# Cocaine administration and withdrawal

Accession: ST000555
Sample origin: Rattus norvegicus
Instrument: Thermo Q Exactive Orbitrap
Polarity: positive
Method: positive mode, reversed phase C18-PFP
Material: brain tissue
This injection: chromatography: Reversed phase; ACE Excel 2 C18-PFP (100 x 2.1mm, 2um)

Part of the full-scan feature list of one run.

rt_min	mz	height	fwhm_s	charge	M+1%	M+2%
5.35	228.5	4.9e4	4	-	-	-
5.35	246.2	4.0e4	3	-	-	-
5.35	460.4	3.2e4	5	-	-	-
5.35	471.5	3.1e4	2	-	-	-
5.35	439.6	2.8e4	6	-	-	-
5.36	533.4	1.3e5	2	-	-	-
5.36	236.3	1.1e5	2	-	-	-
5.36	245.2	1.0e5	2	-	-	-
5.36	244.2	1.0e5	2	-	-	-
5.36	534.2	8.6e4	3	-	-	-
5.36	535.3	8.3e4	3	-	-	-
5.36	254.2	8.2e4	2	-	-	-
5.36	522.1	7.4e4	2	-	-	-
5.36	564.2	7.0e4	2	1	48	-
5.36	288.9	6.5e4	3	-	-	-
5.36	497.3	6.2e4	3	-	-	-
5.36	501.3	6.1e4	3	-	-	-
5.36	464.4	5.5e4	4	-	-	-
5.36	255.1	5.0e4	4	-	-	-
5.36	237.2	4.4e4	3	-	-	-
5.36	550.1	4.4e4	5	-	-	-
5.36	549.2	3.9e4	4	-	-	-
5.36	491.2	3.1e4	10	-	-	-
5.36	514.3	3.0e4	9	-	-	-
5.37	536.3	5.2e4	3	-	-	-
5.37	496.5	2.9e4	6	-	-	-
5.39	373.3	4.0e4	2	-	-	-
5.39	223.2	2.9e4	11	-	-	-
5.40	368.2	5.7e4	3	-	-	-
5.40	283.1	4.6e4	2	-	-	-
5.40	516.3	4.5e4	3	-	-	-
5.40	663.4	3.6e4	5	-	-	-
5.40	302.2	3.5e4	4	-	-	-
5.40	473.5	3.3e4	4	-	-	-
5.40	386.2	3.2e4	2	-	-	-
5.40	903.6	3.1e4	16	-	-	-
5.40	494.4	1.1e5	3	1	32	-
5.40	318.1	7.6e4	4	-	-	-
5.40	714.3	4.2e4	4	-	-	-
5.40	602.3	3.9e4	3	-	-	-
5.40	664.3	3.7e4	5	-	-	-
5.40	684.4	3.3e4	3	-	-	-
5.40	474.3	3.3e4	3	-	-	-
5.40	480.8	2.9e4	3	-	-	-
5.41	679.6	6.9e4	3	1	56	-
5.41	586.4	4.0e4	3	1	45	-
5.41	323.3	3.7e4	4	-	-	-
5.41	719.5	3.6e4	3	-	-	-
5.41	715.3	3.4e4	2	-	-	-
5.41	454.5	3.4e4	3	-	-	-
5.41	319.2	3.3e4	4	-	-	-
5.41	95.4	3.1e4	4	-	-	-
5.41	359.1	2.9e4	3	-	-	-
5.41	727.5	2.8e4	3	-	-	-
5.42	640.4	4.9e4	4	-	-	-
5.42	160.4	4.1e4	6	-	-	-
5.43	544.4	8.4e4	3	1	45	-
5.43	634.4	6.8e4	3	1	54	-
5.43	722.4	5.1e4	2	1	45	-
5.43	591.4	4.7e4	5	-	-	-
5.43	678.5	4.7e4	3	-	-	-
5.43	639.5	4.3e4	5	-	-	-
5.43	667.7	4.2e4	2	-	-	-
5.43	459.4	3.7e4	5	-	-	-
5.43	498.3	3.1e4	9	-	-	-
5.43	454.2	3.0e4	3	-	-	-
5.43	502.3	1.1e5	3	1	44	-
5.43	546.3	9.0e4	3	1	45	-
5.43	590.5	6.4e4	3	-	-	-
5.43	463.4	5.7e4	2	-	-	-
5.43	419.4	5.3e4	3	1	44	-
5.43	551.4	4.9e4	3	-	-	-
5.43	683.7	4.2e4	4	-	-	-
5.43	415.4	3.9e4	4	-	-	-
5.43	327.3	3.5e4	4	-	-	-
5.43	845.5	3.4e4	4	1	43	-
5.43	687.5	3.0e4	8	-	-	-
5.44	458.4	7.0e4	3	-	-	-
5.44	377.2	3.7e4	3	-	-	-
5.44	622.2	3.1e4	4	-	-	-
5.45	399.4	1.1e5	2	1	41	-
5.45	478.3	1.1e5	2	-	-	-
5.45	520.5	1.0e5	2	-	-	-
5.45	479.3	5.8e4	3	-	-	-
5.45	500.5	5.3e4	3	-	-	-
5.45	282.6	5.0e4	6	-	-	-
5.45	578.2	4.1e4	4	-	-	-
5.45	164.3	3.0e4	6	-	-	-
5.45	605.6	1.2e5	2	-	-	-
5.45	280.4	1.1e5	3	-	-	-
5.45	264.5	1.1e5	2	-	-	-
5.45	569.2	6.1e4	4	-	-	-
5.45	594.2	5.3e4	3	-	-	-
5.45	290.0	4.6e4	3	-	-	-
5.45	589.5	4.1e4	2	-	-	-
5.45	291.1	3.4e4	2	-	-	-
5.45	579.8	3.0e4	6	-	-	-
5.46	606.3	1.0e5	3	-	-	-
5.46	607.4	9.2e4	2	-	-	-
5.46	569.4	7.1e4	4	-	-	-
